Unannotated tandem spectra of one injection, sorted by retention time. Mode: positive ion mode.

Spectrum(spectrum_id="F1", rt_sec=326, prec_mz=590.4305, peaks=[(87.0400, 12), (108.0818, 36), (115.0727, 10), (117.0886, 45), (137.1045, 31), (175.1334, 32), (204.1544, 16), (233.1745, 24), (587.4136, 100), (588.4185, 40)])

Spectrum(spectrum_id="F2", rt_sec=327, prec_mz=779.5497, peaks=[(213.1293, 2), (309.2727, 2), (337.1015, 3), (659.4659, 2), (775.4828, 3), (775.5352, 3), (776.5563, 5), (777.4724, 2), (777.5378, 5), (779.5482, 100)])

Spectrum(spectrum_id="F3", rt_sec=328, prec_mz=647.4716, peaks=[(89.0570, 1), (117.0872, 1), (133.0841, 1), (337.1051, 4), (567.4523, 2), (568.4526, 1), (644.4545, 1), (645.4213, 1), (645.4689, 1), (647.4710, 100)])

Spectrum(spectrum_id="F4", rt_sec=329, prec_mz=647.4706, peaks=[(117.0878, 2), (175.1311, 1), (177.1116, 1), (337.1040, 6), (338.1125, 2), (567.4484, 2), (644.4031, 1), (644.4564, 2), (645.4340, 2), (647.4707, 100)])

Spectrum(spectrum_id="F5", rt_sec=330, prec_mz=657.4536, peaks=[(117.0856, 1), (177.1120, 1), (310.2800, 1), (643.4598, 1), (654.4215, 1), (654.4496, 1), (655.3644, 1), (655.4304, 2), (655.4893, 1), (657.4551, 100)])

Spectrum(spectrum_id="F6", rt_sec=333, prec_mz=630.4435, peaks=[(99.0769, 22), (117.0877, 71), (157.1003, 28), (175.1319, 48), (186.1219, 100), (215.1426, 54), (233.1754, 20), (244.1649, 32), (621.4185, 20), (627.4428, 19)])

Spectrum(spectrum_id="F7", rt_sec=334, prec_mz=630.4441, peaks=[(81.0251, 25), (117.0879, 88), (157.1024, 48), (175.1313, 59), (186.1237, 100), (215.1457, 83), (233.1733, 50), (244.1651, 48), (273.1857, 29), (389.2490, 25)])

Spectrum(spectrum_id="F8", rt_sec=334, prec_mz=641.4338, peaks=[(117.0876, 8), (175.1312, 5), (337.1060, 4), (503.2936, 4), (638.4389, 3), (638.4765, 3), (638.9644, 3), (639.3949, 4), (639.4595, 3), (641.4352, 100)])

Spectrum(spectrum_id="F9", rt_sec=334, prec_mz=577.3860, peaks=[(108.0820, 4), (175.1329, 4), (337.1112, 5), (357.2618, 11), (437.2298, 11), (574.3752, 5), (574.4406, 6), (575.4069, 26), (575.8227, 4), (577.3848, 100)])

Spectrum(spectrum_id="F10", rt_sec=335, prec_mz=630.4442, peaks=[(115.0723, 42), (117.0885, 64), (175.1325, 36), (185.1161, 38), (186.1227, 100), (215.1450, 65), (233.1738, 28), (244.1666, 33), (273.1857, 30), (563.3800, 23)])

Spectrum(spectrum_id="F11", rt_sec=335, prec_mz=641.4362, peaks=[(117.0884, 6), (133.0876, 5), (233.1781, 3), (302.2082, 3), (447.2925, 2), (503.2888, 3), (638.5057, 2), (639.3672, 4), (639.4561, 8), (641.4343, 100)])

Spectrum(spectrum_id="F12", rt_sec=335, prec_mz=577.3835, peaks=[(87.0383, 3), (337.1031, 8), (357.2659, 7), (411.3568, 2), (437.2292, 10), (574.4360, 5), (575.3713, 14), (575.4125, 21), (575.8422, 3), (577.3849, 100)])

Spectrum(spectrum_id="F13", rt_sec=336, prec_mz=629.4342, peaks=[(115.0725, 56), (117.0876, 63), (157.1003, 43), (175.1325, 36), (185.1159, 100), (186.1220, 92), (214.1356, 46), (215.1450, 52), (243.1582, 39), (627.4278, 43)])

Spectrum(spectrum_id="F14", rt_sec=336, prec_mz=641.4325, peaks=[(108.0815, 5), (117.0887, 5), (137.1045, 3), (175.1303, 4), (325.1994, 5), (337.1083, 4), (503.2956, 7), (639.4448, 12), (639.4985, 3), (641.4323, 100)])

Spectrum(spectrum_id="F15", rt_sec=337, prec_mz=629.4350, peaks=[(115.0717, 58), (117.0890, 45), (156.0917, 42), (157.1016, 38), (185.1156, 100), (186.1218, 79), (214.1374, 82), (243.1580, 52), (244.1650, 48), (627.4377, 69)])

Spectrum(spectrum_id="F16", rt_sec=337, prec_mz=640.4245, peaks=[(81.0263, 5), (146.0891, 5), (244.1697, 6), (325.1986, 8), (337.1043, 6), (637.3565, 8), (637.4138, 6), (637.4606, 12), (638.4236, 6), (640.4243, 100)])

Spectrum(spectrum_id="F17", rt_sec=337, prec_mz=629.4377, peaks=[(115.0717, 70), (117.0867, 32), (156.0933, 51), (185.1148, 95), (186.1202, 40), (214.1372, 78), (626.4056, 88), (626.9100, 90), (627.4152, 100), (627.9096, 38)])

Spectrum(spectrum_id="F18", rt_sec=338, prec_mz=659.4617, peaks=[(117.0882, 32), (157.0985, 35), (175.1316, 49), (177.1151, 42), (186.1227, 71), (244.1628, 33), (267.1766, 31), (643.4462, 31), (657.4552, 100), (659.4592, 44)])

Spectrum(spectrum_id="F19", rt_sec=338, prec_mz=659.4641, peaks=[(101.0910, 34), (117.0891, 100), (175.1309, 75), (186.1229, 66), (215.1436, 36), (233.1735, 43), (273.1847, 31), (643.4531, 26), (656.9427, 36), (657.4672, 63)])

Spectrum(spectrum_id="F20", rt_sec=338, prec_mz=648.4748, peaks=[(108.0823, 22), (117.0883, 60), (137.1045, 32), (166.1249, 18), (175.1314, 54), (204.1516, 13), (233.1730, 20), (291.2141, 12), (337.1053, 100), (338.1050, 17)])

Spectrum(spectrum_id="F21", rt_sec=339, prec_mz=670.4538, peaks=[(617.3048, 5), (667.3860, 6), (667.4595, 22), (667.5062, 35), (667.7883, 20), (668.1194, 11), (668.4003, 6), (668.4620, 12), (668.5133, 23), (670.4530, 100)])

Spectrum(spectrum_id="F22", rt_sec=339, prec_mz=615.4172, peaks=[(81.0264, 24), (117.0891, 34), (137.1071, 32), (200.1194, 49), (203.1293, 25), (599.4239, 27), (612.4106, 58), (612.9087, 26), (613.4497, 100), (615.4232, 54)])

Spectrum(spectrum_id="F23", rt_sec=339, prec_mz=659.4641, peaks=[(117.0881, 100), (157.1016, 73), (175.1313, 56), (186.1228, 88), (215.1417, 75), (233.1772, 54), (244.1663, 49), (447.2939, 50), (657.4541, 43), (657.4847, 54)])

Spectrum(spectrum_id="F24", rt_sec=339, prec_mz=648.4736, peaks=[(108.0831, 46), (115.0724, 25), (117.0874, 98), (137.1044, 34), (157.1206, 23), (175.1318, 84), (204.1516, 22), (233.1737, 43), (337.1057, 100), (338.1058, 22)])

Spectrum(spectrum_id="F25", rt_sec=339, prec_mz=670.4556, peaks=[(233.1736, 4), (407.2044, 3), (667.4557, 11), (667.5106, 12), (667.7876, 10), (667.9745, 4), (668.1294, 7), (668.4563, 4), (668.5157, 10), (670.4556, 100)])

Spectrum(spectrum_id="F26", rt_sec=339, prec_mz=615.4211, peaks=[(87.0408, 75), (175.1335, 37), (203.1259, 37), (258.1611, 49), (459.2756, 37), (599.4302, 41), (612.4139, 80), (612.9162, 40), (613.4430, 82), (615.4244, 100)])

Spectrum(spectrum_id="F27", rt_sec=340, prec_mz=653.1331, peaks=[(108.0845, 11), (115.0718, 6), (117.0878, 16), (166.1245, 13), (175.1340, 13), (186.1241, 8), (233.1758, 6), (337.1051, 100), (338.1058, 15), (651.4274, 11)])

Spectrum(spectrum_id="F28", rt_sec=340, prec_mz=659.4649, peaks=[(117.0888, 65), (157.1001, 21), (175.1320, 36), (186.1227, 100), (215.1439, 70), (233.1732, 36), (244.1673, 41), (273.1870, 38), (302.2078, 25), (657.4688, 21)])

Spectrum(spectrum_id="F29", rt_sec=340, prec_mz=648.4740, peaks=[(108.0825, 64), (117.0875, 82), (137.1040, 49), (166.1274, 27), (175.1322, 100), (195.1483, 25), (204.1524, 43), (233.1750, 60), (291.2159, 25), (337.1056, 68)])

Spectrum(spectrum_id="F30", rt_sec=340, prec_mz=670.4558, peaks=[(117.0883, 4), (215.1435, 2), (667.3720, 2), (667.4542, 7), (667.5133, 6), (667.7908, 7), (668.1251, 4), (668.4326, 2), (668.4851, 4), (670.4558, 100)])

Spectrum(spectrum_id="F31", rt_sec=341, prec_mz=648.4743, peaks=[(108.0827, 67), (115.0716, 26), (117.0885, 86), (137.1048, 51), (166.1259, 35), (175.1310, 100), (204.1533, 44), (233.1739, 59), (291.2170, 24), (337.1049, 57)])

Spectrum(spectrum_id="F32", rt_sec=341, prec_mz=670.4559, peaks=[(177.1149, 2), (186.1222, 2), (667.3895, 3), (667.4576, 9), (667.5135, 7), (667.7894, 6), (668.1214, 4), (668.4591, 4), (668.5114, 2), (670.4551, 100)])

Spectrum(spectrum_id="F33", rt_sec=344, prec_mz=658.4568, peaks=[(115.0718, 99), (117.0875, 61), (175.1313, 40), (185.1142, 100), (186.1243, 66), (214.1373, 53), (215.1445, 62), (273.1844, 46), (447.2876, 46), (655.4304, 51)])

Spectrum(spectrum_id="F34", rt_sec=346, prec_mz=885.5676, peaks=[(357.2581, 2), (455.1758, 2), (489.3385, 3), (533.3652, 8), (577.3944, 3), (864.5815, 3), (866.5947, 2), (881.6519, 2), (883.5986, 4), (885.5660, 100)])

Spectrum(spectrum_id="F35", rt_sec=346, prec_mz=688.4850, peaks=[(81.0270, 48), (117.0888, 100), (175.1313, 63), (186.1240, 71), (215.1478, 62), (233.1732, 55), (244.1660, 87), (273.1874, 42), (389.2507, 44), (688.4937, 82)])

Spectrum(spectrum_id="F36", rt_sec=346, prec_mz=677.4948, peaks=[(108.0821, 43), (117.0873, 70), (137.1048, 39), (175.1316, 80), (233.1758, 64), (337.1050, 54), (365.1361, 100), (674.4120, 92), (674.9120, 78), (675.4162, 52)])

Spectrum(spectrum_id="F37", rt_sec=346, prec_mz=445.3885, peaks=[(89.0551, 27), (133.0826, 49), (177.1084, 17), (195.1227, 57), (381.3469, 20), (399.3623, 19), (427.3575, 55), (442.3781, 90), (443.3351, 58), (443.3801, 100)])

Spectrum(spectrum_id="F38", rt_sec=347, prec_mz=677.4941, peaks=[(117.0880, 89), (137.1051, 49), (166.1261, 41), (175.1312, 100), (204.1541, 40), (233.1743, 79), (291.2170, 33), (365.1349, 46), (674.4066, 67), (674.9136, 48)])

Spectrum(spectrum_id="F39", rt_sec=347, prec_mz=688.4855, peaks=[(117.0888, 86), (157.1015, 32), (175.1320, 54), (186.1224, 100), (215.1445, 70), (233.1740, 32), (244.1654, 51), (273.1877, 38), (389.2545, 31), (688.4866, 28)])

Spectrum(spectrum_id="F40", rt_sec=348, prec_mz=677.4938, peaks=[(108.0823, 58), (117.0882, 67), (137.1052, 33), (166.1261, 39), (175.1316, 100), (204.1534, 38), (233.1738, 71), (262.1973, 28), (674.4103, 47), (674.9089, 25)])

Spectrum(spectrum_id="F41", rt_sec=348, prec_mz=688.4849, peaks=[(117.0883, 71), (175.1314, 58), (186.1238, 100), (215.1446, 73), (233.1759, 36), (244.1650, 66), (273.1897, 53), (447.2908, 36), (686.4512, 75), (686.9508, 64)])

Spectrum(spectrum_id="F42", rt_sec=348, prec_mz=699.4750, peaks=[(117.0877, 4), (175.1310, 3), (186.1226, 4), (688.4854, 3), (696.4222, 13), (696.9242, 11), (697.4302, 4), (697.4926, 4), (697.5717, 2), (699.4760, 100)])

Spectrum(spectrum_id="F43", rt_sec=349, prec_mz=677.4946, peaks=[(108.0824, 51), (115.0717, 28), (117.0879, 69), (137.1052, 53), (166.1261, 43), (175.1316, 100), (204.1533, 47), (233.1743, 82), (262.1971, 24), (674.4083, 24)])

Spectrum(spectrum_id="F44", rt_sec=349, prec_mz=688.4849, peaks=[(117.0882, 55), (157.1015, 33), (175.1319, 37), (186.1232, 86), (215.1438, 69), (233.1761, 30), (244.1658, 45), (389.2525, 33), (686.4514, 100), (686.9528, 68)])

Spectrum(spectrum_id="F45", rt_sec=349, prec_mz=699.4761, peaks=[(117.0885, 2), (186.1234, 2), (233.1738, 2), (244.1629, 2), (696.4252, 8), (696.9259, 5), (697.4316, 4), (697.5004, 6), (697.9324, 2), (699.4767, 100)])

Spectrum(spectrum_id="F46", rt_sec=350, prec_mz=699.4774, peaks=[(89.0552, 3), (115.0718, 2), (117.0876, 2), (215.1419, 3), (233.1682, 1), (696.4269, 7), (696.9240, 7), (697.4355, 5), (697.5562, 4), (699.4773, 100)])

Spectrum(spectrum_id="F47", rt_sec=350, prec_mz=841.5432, peaks=[(367.1136, 2), (411.1385, 4), (445.3173, 2), (489.3387, 5), (490.3428, 2), (533.3696, 5), (595.3234, 2), (839.5329, 2), (839.5883, 2), (841.5412, 100)])

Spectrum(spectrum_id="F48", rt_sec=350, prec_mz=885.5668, peaks=[(411.1366, 3), (441.3766, 4), (471.3279, 2), (489.3374, 2), (490.3414, 1), (533.3666, 7), (577.3890, 2), (864.5922, 2), (883.5972, 2), (885.5654, 100)])

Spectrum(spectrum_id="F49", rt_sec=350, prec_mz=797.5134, peaks=[(367.1174, 2), (411.1363, 1), (427.3058, 2), (445.3171, 5), (489.3370, 5), (490.3419, 2), (776.5421, 2), (795.5037, 2), (795.5613, 4), (797.5159, 100)])

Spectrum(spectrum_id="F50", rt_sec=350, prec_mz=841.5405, peaks=[(367.1074, 3), (411.1381, 1), (445.3127, 2), (471.3293, 2), (489.3402, 5), (533.3663, 4), (595.3226, 1), (820.5516, 2), (839.5399, 2), (841.5408, 100)])

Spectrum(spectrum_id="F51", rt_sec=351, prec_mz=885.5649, peaks=[(357.2589, 2), (401.2871, 2), (411.1377, 2), (445.3095, 2), (489.3389, 4), (533.3648, 5), (534.3666, 2), (577.3983, 2), (883.5668, 2), (885.5673, 100)])

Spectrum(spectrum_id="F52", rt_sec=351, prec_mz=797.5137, peaks=[(323.0909, 1), (367.1151, 2), (401.2876, 3), (411.1364, 3), (445.3127, 6), (489.3389, 6), (533.3710, 2), (776.5380, 2), (795.5470, 2), (797.5134, 100)])

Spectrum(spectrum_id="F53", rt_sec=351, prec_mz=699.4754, peaks=[(157.1017, 3), (175.1290, 3), (244.1658, 3), (696.4239, 7), (696.9268, 9), (696.9974, 3), (697.4227, 4), (697.4887, 5), (697.5603, 4), (699.4750, 100)])

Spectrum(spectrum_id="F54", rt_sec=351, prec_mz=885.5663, peaks=[(323.0830, 2), (367.1161, 2), (411.1426, 3), (445.3141, 2), (489.3396, 4), (533.3621, 5), (577.3897, 2), (864.5932, 2), (865.5943, 2), (885.5663, 100)])

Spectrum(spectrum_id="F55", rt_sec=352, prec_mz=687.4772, peaks=[(115.0717, 53), (117.0877, 46), (185.1144, 52), (186.1234, 52), (214.1370, 42), (273.1883, 36), (684.4512, 90), (684.9562, 62), (685.4528, 55), (687.4823, 100)])

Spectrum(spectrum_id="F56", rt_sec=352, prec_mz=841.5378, peaks=[(323.0890, 3), (367.1143, 3), (401.2908, 3), (411.1393, 3), (445.3131, 3), (489.3419, 6), (490.3513, 2), (533.3679, 4), (820.5580, 2), (841.5413, 100)])

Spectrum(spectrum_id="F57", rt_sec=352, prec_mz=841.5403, peaks=[(367.1108, 3), (401.2838, 2), (411.1407, 2), (445.3163, 5), (446.3221, 1), (489.3414, 6), (490.3424, 2), (533.3659, 2), (551.2971, 1), (841.5403, 100)])

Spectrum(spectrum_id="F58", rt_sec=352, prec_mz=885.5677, peaks=[(323.0849, 2), (367.1145, 3), (411.1400, 3), (445.3152, 2), (471.3282, 2), (489.3425, 5), (533.3683, 4), (864.5836, 2), (883.5632, 2), (885.5661, 100)])

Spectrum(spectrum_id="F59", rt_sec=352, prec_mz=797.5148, peaks=[(367.1162, 2), (383.2755, 1), (411.1407, 2), (445.3123, 3), (489.3373, 4), (507.2669, 1), (776.5378, 1), (795.4926, 2), (795.5800, 2), (797.5148, 100)])

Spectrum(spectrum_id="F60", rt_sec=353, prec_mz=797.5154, peaks=[(323.0872, 2), (367.1118, 2), (401.2850, 1), (427.3030, 2), (445.3134, 5), (489.3399, 4), (551.2883, 1), (776.5383, 2), (795.5501, 2), (797.5141, 100)])

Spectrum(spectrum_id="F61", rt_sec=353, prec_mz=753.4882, peaks=[(212.1315, 1), (323.0866, 2), (367.1124, 2), (383.2743, 1), (401.2864, 3), (445.3133, 6), (446.3179, 1), (507.2674, 2), (751.5280, 3), (753.4880, 100)])

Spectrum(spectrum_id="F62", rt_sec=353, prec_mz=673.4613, peaks=[(81.0266, 39), (87.0396, 100), (117.0887, 39), (137.1048, 32), (175.1319, 69), (200.1207, 32), (204.1507, 30), (229.1414, 43), (233.1764, 32), (671.4666, 41)])

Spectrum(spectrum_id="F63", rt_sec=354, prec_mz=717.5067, peaks=[(117.0875, 100), (175.1312, 92), (186.1231, 90), (215.1429, 63), (244.1660, 75), (273.1838, 64), (302.2138, 43), (389.2504, 34), (563.3805, 35), (715.5248, 50)])

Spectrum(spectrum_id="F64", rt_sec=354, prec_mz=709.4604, peaks=[(108.0822, 10), (117.0882, 17), (137.1044, 8), (166.1263, 7), (175.1313, 15), (204.1530, 5), (233.1727, 9), (401.2876, 7), (707.4021, 6), (709.4615, 100)])

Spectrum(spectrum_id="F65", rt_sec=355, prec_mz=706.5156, peaks=[(108.0829, 50), (117.0887, 97), (137.1045, 54), (166.1267, 43), (175.1321, 100), (204.1543, 48), (233.1752, 81), (262.1939, 38), (291.2165, 38), (401.2852, 29)])

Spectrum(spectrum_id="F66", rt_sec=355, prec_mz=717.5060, peaks=[(117.0887, 83), (157.1002, 42), (175.1318, 54), (186.1226, 100), (215.1434, 66), (244.1651, 78), (273.1857, 45), (389.2552, 40), (447.2950, 50), (505.3367, 40)])

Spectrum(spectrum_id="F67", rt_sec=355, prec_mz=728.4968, peaks=[(117.0878, 7), (175.1315, 4), (273.1841, 3), (337.1076, 19), (447.2976, 3), (724.9750, 5), (725.4260, 3), (725.4669, 3), (726.5236, 6), (728.4960, 100)])

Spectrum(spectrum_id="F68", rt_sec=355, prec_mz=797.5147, peaks=[(323.0869, 2), (357.2615, 2), (367.1127, 3), (383.2726, 2), (401.2865, 3), (411.1428, 2), (445.3149, 6), (446.3171, 2), (489.3397, 3), (797.5149, 100)])

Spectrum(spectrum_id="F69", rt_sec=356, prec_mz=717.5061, peaks=[(117.0882, 67), (175.1320, 61), (186.1234, 100), (215.1439, 76), (233.1743, 36), (244.1670, 75), (273.1867, 41), (389.2529, 39), (447.2926, 51), (505.3348, 47)])

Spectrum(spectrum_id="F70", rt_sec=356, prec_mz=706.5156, peaks=[(108.0821, 47), (115.0718, 25), (117.0878, 80), (137.1037, 45), (166.1255, 50), (175.1320, 100), (204.1535, 42), (233.1744, 82), (262.1962, 39), (291.2165, 31)])

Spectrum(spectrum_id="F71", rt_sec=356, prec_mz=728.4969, peaks=[(117.0868, 3), (175.1328, 5), (233.1742, 2), (244.1662, 3), (337.1040, 4), (447.2880, 2), (505.3357, 2), (726.0251, 3), (726.5264, 3), (728.4981, 100)])

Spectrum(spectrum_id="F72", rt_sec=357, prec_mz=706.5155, peaks=[(108.0831, 54), (115.0728, 35), (117.0881, 80), (137.1043, 55), (166.1259, 41), (175.1319, 100), (204.1535, 48), (233.1749, 73), (262.1970, 37), (291.2151, 31)])

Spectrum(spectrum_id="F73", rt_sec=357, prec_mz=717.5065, peaks=[(117.0879, 67), (175.1315, 44), (186.1227, 100), (215.1450, 73), (233.1733, 35), (244.1643, 62), (273.1871, 44), (302.2071, 46), (389.2511, 40), (447.2931, 47)])

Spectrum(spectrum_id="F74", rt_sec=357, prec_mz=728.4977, peaks=[(117.0881, 2), (175.1319, 3), (186.1250, 2), (273.1900, 3), (273.2415, 2), (563.3767, 2), (724.9623, 2), (726.0146, 3), (726.5178, 4), (728.4966, 100)])

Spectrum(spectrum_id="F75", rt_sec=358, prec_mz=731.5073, peaks=[(117.0870, 3), (727.4850, 4), (727.9913, 18), (728.4965, 100), (728.9990, 89), (729.4990, 38), (730.0028, 14), (731.5054, 24)])

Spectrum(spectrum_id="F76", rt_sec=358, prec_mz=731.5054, peaks=[(117.0867, 4), (175.1327, 4), (727.4827, 8), (727.9899, 22), (728.4960, 100), (728.9990, 84), (729.4996, 41), (730.0013, 12), (731.5074, 22)])

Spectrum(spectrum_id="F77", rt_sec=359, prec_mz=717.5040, peaks=[(115.0722, 58), (117.0880, 74), (175.1310, 73), (186.1221, 100), (214.1371, 57), (215.1457, 90), (244.1669, 86), (273.1850, 58), (447.2919, 56), (713.9723, 53)])

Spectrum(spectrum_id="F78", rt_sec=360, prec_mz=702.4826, peaks=[(87.0407, 62), (108.0860, 61), (117.0892, 96), (137.1041, 69), (166.1279, 43), (175.1317, 100), (200.1214, 66), (229.1414, 74), (233.1757, 63), (687.4822, 66)])

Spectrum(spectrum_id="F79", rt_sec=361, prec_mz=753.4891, peaks=[(146.0892, 1), (177.1116, 1), (279.0590, 2), (323.0857, 3), (357.2608, 2), (367.1109, 3), (401.2896, 6), (445.3107, 3), (751.5248, 2), (753.4889, 100)])

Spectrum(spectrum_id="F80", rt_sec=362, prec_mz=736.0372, peaks=[(99.0767, 5), (108.0819, 4), (117.0874, 12), (137.1042, 8), (175.1323, 14), (204.1565, 6), (233.1750, 12), (291.2183, 5), (732.5092, 5), (733.5433, 100)])

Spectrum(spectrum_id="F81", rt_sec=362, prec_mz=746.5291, peaks=[(117.0872, 88), (157.1162, 52), (175.1295, 77), (186.1233, 84), (215.1424, 93), (302.2093, 100), (621.4236, 75), (679.4567, 49), (731.5105, 90), (744.8417, 74)])

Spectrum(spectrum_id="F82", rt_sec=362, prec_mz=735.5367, peaks=[(108.0832, 24), (117.0884, 44), (137.1039, 30), (175.1314, 61), (204.1530, 33), (233.1752, 51), (262.1952, 21), (291.2172, 25), (732.5087, 24), (733.5424, 100)])

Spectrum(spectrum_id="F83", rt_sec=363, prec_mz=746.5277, peaks=[(117.0880, 100), (175.1329, 91), (186.1226, 98), (215.1435, 77), (233.1751, 73), (244.1666, 95), (273.1858, 79), (302.2088, 50), (731.5104, 48), (744.8459, 60)])

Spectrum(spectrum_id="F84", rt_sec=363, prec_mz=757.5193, peaks=[(117.0884, 10), (175.1312, 6), (233.1714, 5), (323.0882, 4), (401.2878, 7), (445.3120, 4), (753.4862, 37), (754.4905, 72), (755.4972, 20), (757.5175, 100)])

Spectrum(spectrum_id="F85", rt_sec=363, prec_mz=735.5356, peaks=[(108.0819, 41), (117.0886, 78), (137.1043, 39), (166.1263, 34), (175.1316, 100), (204.1531, 48), (233.1755, 89), (262.1959, 39), (291.2150, 34), (733.5420, 45)])

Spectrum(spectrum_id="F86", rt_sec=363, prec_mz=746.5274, peaks=[(117.0880, 74), (175.1319, 63), (186.1231, 100), (215.1430, 59), (233.1735, 40), (244.1665, 54), (273.1862, 58), (447.2923, 45), (563.3759, 29), (679.4601, 31)])

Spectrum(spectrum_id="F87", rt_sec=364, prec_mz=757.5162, peaks=[(117.0887, 6), (175.1319, 5), (357.2598, 3), (401.2877, 5), (445.3179, 4), (753.4898, 29), (754.4904, 43), (755.0458, 3), (755.4987, 15), (757.5184, 100)])

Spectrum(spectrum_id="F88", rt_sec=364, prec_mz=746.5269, peaks=[(117.0879, 76), (157.1205, 36), (175.1309, 50), (186.1221, 100), (215.1446, 75), (233.1752, 39), (244.1658, 58), (273.1869, 76), (302.2072, 49), (447.2943, 38)])

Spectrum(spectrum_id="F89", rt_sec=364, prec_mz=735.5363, peaks=[(108.0824, 59), (115.0726, 29), (117.0880, 64), (137.1045, 50), (166.1259, 34), (175.1314, 90), (204.1537, 54), (233.1743, 100), (262.1969, 39), (291.2163, 33)])

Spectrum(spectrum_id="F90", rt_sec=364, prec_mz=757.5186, peaks=[(117.0869, 4), (233.1745, 2), (323.0849, 3), (337.1081, 7), (621.4180, 2), (753.4900, 15), (754.4922, 26), (755.0449, 3), (755.4951, 10), (757.5176, 100)])

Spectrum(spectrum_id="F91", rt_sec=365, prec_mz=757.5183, peaks=[(117.0877, 5), (175.1313, 3), (233.1758, 3), (337.1056, 7), (753.4871, 13), (754.4920, 21), (755.0380, 6), (755.4957, 6), (755.5377, 5), (757.5176, 100)])

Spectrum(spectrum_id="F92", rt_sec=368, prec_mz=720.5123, peaks=[(87.0403, 49), (101.0934, 41), (108.0826, 72), (115.0722, 40), (117.0882, 100), (137.1037, 39), (166.1242, 44), (175.1306, 76), (233.1740, 54), (291.2175, 32)])

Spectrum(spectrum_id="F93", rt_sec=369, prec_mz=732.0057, peaks=[(87.0408, 34), (108.0829, 58), (117.0877, 99), (137.1034, 66), (166.1273, 49), (175.1317, 100), (200.1204, 35), (204.1541, 34), (233.1739, 93), (291.2185, 36)])

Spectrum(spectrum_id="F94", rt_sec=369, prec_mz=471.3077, peaks=[(109.1029, 2), (183.0856, 2), (187.0442, 3), (255.2525, 2), (307.0993, 2), (327.1875, 3), (328.1977, 4), (405.3133, 2), (469.3866, 58), (471.3081, 100)])

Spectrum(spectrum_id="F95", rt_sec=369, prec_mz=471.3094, peaks=[(85.0942, 5), (95.0754, 2), (132.0926, 2), (328.1829, 2), (453.4400, 2), (458.7696, 2), (468.3538, 2), (469.3105, 2), (469.3843, 38), (471.3093, 100)])

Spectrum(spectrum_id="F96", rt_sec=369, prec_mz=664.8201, peaks=[(108.0821, 68), (115.0713, 20), (117.0887, 93), (137.1046, 31), (175.1317, 100), (233.1710, 35), (357.2614, 57), (582.4670, 22), (661.3590, 71), (662.3599, 29)])

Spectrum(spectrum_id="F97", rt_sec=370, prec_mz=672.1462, peaks=[(99.0765, 54), (108.0833, 100), (117.0872, 98), (137.1054, 96), (175.1324, 95), (215.1436, 53), (233.1746, 55), (291.2166, 33), (505.3327, 37), (563.3756, 35)])

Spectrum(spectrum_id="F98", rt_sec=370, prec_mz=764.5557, peaks=[(108.0823, 36), (115.0722, 27), (117.0878, 89), (137.1044, 35), (166.1270, 29), (175.1319, 100), (195.1474, 26), (204.1550, 24), (233.1746, 58), (291.2148, 34)])

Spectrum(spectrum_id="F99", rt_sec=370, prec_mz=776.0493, peaks=[(99.0768, 45), (117.0884, 72), (175.1329, 57), (186.1226, 100), (215.1445, 40), (244.1657, 71), (273.1871, 65), (389.2569, 44), (447.2922, 38), (621.4203, 39)])

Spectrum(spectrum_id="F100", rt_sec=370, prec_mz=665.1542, peaks=[(108.0832, 33), (117.0877, 72), (137.1049, 28), (166.1265, 29), (175.1327, 100), (233.1733, 48), (291.2159, 24), (357.2616, 51), (661.3627, 27), (663.4619, 30)])

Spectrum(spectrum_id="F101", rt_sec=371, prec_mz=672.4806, peaks=[(99.0781, 44), (108.0832, 52), (115.0724, 28), (117.0876, 100), (137.1047, 41), (166.1278, 69), (175.1303, 70), (215.1464, 32), (233.1751, 33), (389.2519, 25)])

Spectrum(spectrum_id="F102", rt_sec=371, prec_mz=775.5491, peaks=[(117.0871, 75), (175.1316, 89), (186.1234, 100), (215.1443, 92), (233.1736, 83), (244.1655, 72), (273.1869, 61), (302.2081, 66), (447.2921, 63), (563.3729, 68)])

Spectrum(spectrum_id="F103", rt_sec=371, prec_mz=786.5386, peaks=[(117.0879, 5), (365.1359, 22), (366.1404, 6), (737.5021, 3), (783.5375, 12), (783.8713, 7), (784.0584, 6), (784.2065, 8), (784.5508, 6), (786.5390, 100)])

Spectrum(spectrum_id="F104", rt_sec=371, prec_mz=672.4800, peaks=[(108.0824, 100), (117.0873, 99), (137.1041, 55), (166.1269, 96), (175.1309, 94), (195.8026, 39), (215.1517, 40), (233.1756, 49), (447.2935, 47), (505.3280, 36)])

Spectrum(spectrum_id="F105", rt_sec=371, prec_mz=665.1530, peaks=[(108.0827, 46), (115.0702, 30), (117.0878, 100), (137.1068, 33), (166.1258, 34), (175.1318, 72), (233.1739, 43), (291.2162, 24), (357.2587, 21), (663.4617, 20)])

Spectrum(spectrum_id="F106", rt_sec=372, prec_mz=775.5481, peaks=[(117.0880, 92), (175.1311, 59), (186.1230, 100), (215.1442, 96), (233.1743, 56), (244.1652, 86), (273.1858, 86), (302.2094, 52), (447.2943, 53), (505.3387, 64)])

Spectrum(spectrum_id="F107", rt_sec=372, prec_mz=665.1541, peaks=[(87.0395, 27), (108.0821, 72), (115.0725, 24), (117.0873, 100), (137.1055, 31), (157.1218, 25), (166.1266, 29), (175.1310, 77), (233.1764, 48), (663.4683, 33)])

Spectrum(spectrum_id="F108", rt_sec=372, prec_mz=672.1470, peaks=[(108.0833, 85), (115.0711, 40), (117.0875, 64), (137.1059, 74), (166.1250, 54), (175.1321, 100), (195.1460, 36), (215.1459, 70), (233.1737, 78), (447.2899, 31)])

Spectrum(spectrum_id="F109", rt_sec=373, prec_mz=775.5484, peaks=[(117.0877, 77), (175.1310, 56), (186.1230, 93), (215.1437, 78), (233.1737, 40), (244.1653, 100), (273.1863, 66), (302.2059, 46), (447.2940, 48), (505.3370, 42)])

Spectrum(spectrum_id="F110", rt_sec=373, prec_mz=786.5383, peaks=[(117.0867, 3), (175.1320, 2), (273.1872, 2), (365.1361, 6), (783.5386, 7), (783.8740, 6), (784.0638, 5), (784.2025, 4), (784.5588, 7), (786.5383, 100)])

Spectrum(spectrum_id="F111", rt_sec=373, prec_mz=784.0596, peaks=[(115.0725, 38), (117.0875, 59), (157.1215, 35), (175.1305, 65), (215.1453, 33), (233.1734, 36), (365.1394, 100), (389.2508, 49), (679.4634, 36), (784.0649, 57)])

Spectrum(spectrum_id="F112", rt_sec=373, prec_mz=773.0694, peaks=[(117.0881, 59), (175.1309, 52), (186.1225, 100), (215.1438, 54), (244.1653, 60), (273.1865, 71), (389.2539, 41), (447.2930, 56), (505.3357, 53), (563.3751, 42)])

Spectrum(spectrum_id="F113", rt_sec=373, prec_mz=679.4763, peaks=[(186.1201, 10), (244.1669, 11), (247.8300, 11), (267.1752, 11), (337.1041, 39), (365.1362, 100), (366.1385, 18), (447.2966, 10), (467.3062, 16), (603.4357, 15)])

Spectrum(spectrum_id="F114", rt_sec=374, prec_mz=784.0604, peaks=[(117.0876, 53), (157.1227, 35), (175.1326, 55), (186.1241, 42), (233.1743, 40), (273.1867, 33), (365.1336, 73), (505.3365, 36), (621.4181, 34), (784.0630, 100)])

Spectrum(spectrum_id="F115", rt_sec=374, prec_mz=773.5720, peaks=[(117.0874, 81), (175.1308, 70), (186.1229, 100), (215.1450, 94), (233.1745, 58), (244.1644, 72), (273.1875, 86), (447.2934, 71), (505.3350, 57), (737.4994, 55)])

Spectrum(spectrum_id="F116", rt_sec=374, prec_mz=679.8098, peaks=[(117.0878, 23), (175.1290, 25), (261.1108, 19), (337.1051, 41), (365.1354, 100), (366.1376, 29), (380.2431, 14), (409.2658, 18), (467.3117, 14), (603.4395, 18)])

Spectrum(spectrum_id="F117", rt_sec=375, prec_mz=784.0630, peaks=[(99.0769, 43), (108.0809, 41), (115.0721, 39), (117.0881, 67), (166.1259, 34), (175.1311, 48), (186.1229, 46), (233.1736, 46), (365.1375, 92), (784.0549, 100)])

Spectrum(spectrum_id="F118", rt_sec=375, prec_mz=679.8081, peaks=[(99.0770, 10), (117.0883, 11), (175.1335, 12), (337.1041, 46), (365.1351, 100), (366.1355, 24), (409.2711, 11), (438.2857, 14), (467.3107, 10), (496.3264, 10)])

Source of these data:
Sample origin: Homo sapiens
Acquired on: maXis
Clinical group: healthy
Material: skin
Title: DrugMetabolism
